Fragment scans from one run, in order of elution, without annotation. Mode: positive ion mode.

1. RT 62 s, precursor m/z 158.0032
above 20% of base peak	125.003 106.992
5-20%	158.003
below 5%	154.097 135.984 118.154 102.091 72.079 50.023

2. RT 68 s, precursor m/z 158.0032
above 20% of base peak	125.003 106.992
5-20%	158.003 152.997
below 5%	102.091 89.885

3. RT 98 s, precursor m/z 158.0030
above 20% of base peak	125.003 106.992
5-20%	152.998 102.091 97.008
below 5%	158.003 134.987 126.126 100.913 68.913 63.891 58.010

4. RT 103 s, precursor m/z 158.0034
above 20% of base peak	125.003 106.992
5-20%	158.003 152.997 102.091 97.007
below 5%	155.096 85.867 61.935

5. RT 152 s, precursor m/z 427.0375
above 20% of base peak	427.037 271.130 269.114
5-20%	299.126 285.110 283.131 257.079 241.120 213.089
below 5%	396.915 395.856 364.055 297.816 255.195 244.084 233.760 177.950 61.997

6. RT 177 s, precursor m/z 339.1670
above 20% of base peak	339.166 226.083
5-20%	277.169 267.182
below 5%	321.157 321.113 300.023 299.230 294.764 290.949 240.057 229.984 162.875 132.856 100.873 86.077 80.968 66.066

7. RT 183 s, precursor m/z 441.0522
above 20% of base peak	441.053 285.146 283.130
5-20%	314.150 313.141 299.126 271.094 258.098 241.120 223.108
below 5%	426.028 297.148 267.137 265.119 253.119 251.104 227.104 226.072

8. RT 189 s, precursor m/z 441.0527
above 20% of base peak	441.053 285.145 283.130
5-20%	426.034 313.140 227.104 226.073
below 5%	426.359 316.963 303.948 279.143 271.093 261.244 198.078 167.083 132.963 109.047 68.958

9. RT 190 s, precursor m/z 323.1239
above 20% of base peak	323.126 305.115
5-20%	291.098 287.105
below 5%	293.833 275.183 176.138 157.090 105.858 85.986

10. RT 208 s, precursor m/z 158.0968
above 20% of base peak	158.097 125.003
5-20%	106.992
below 5%	102.091 73.929

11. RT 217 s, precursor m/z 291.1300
above 20% of base peak	280.188 276.880 273.126 200.158 191.839 151.915 93.010 92.004 70.926 60.937

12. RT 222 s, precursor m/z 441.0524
above 20% of base peak	441.053 285.145 283.129
5-20%	426.289 360.053 358.828 313.140 299.123 258.098 236.112 204.048 168.990 143.168 120.932 118.156 61.093 57.015 52.075

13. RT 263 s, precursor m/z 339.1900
above 20% of base peak	339.192 324.169
5-20%	251.139
below 5%	313.920 309.146 307.001 279.105 265.155 256.019 242.167 214.264 210.160 202.119 178.829 123.885 109.921 85.968 76.982

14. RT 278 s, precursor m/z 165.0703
above 20% of base peak	165.070
5-20%	141.979 88.059

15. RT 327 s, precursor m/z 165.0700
above 20% of base peak	165.070
5-20%	141.979 123.976
below 5%	101.116 94.971 86.995 63.954

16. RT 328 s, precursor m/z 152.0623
above 20% of base peak	152.062
5-20%	146.140 116.061 107.960 104.076 74.913

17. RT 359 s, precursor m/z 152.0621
above 20% of base peak	152.063
5-20%	127.938 107.960 77.100 60.056

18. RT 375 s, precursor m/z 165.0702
above 20% of base peak	165.071
5-20%	160.091 155.819 124.117 105.900 94.086 72.025
below 5%	95.980

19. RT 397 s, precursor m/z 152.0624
above 20% of base peak	152.062
5-20%	118.880 107.959 91.093 74.100 70.101

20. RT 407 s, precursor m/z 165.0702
above 20% of base peak	165.071 137.096
5-20%	149.931 111.100 105.991 85.924

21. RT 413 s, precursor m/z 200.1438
above 20% of base peak	200.144
5-20%	179.019
below 5%	148.059 129.870 121.848 102.949 82.963 77.888 62.952 62.031

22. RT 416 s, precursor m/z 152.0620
above 20% of base peak	139.668 134.634 130.739 108.718 104.662 102.551 92.039 81.013 80.297 75.293 71.729 67.627 63.359 58.960 56.400 52.433 51.857 51.206

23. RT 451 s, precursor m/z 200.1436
above 20% of base peak	200.144
below 5%	191.204 179.920 130.855 116.107 114.882 73.003 67.972

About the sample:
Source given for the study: environmental samples
Extract: PPL solid-phase extraction
Material: algae extract 5% in marine DOM
Method: laboratory 4
Title: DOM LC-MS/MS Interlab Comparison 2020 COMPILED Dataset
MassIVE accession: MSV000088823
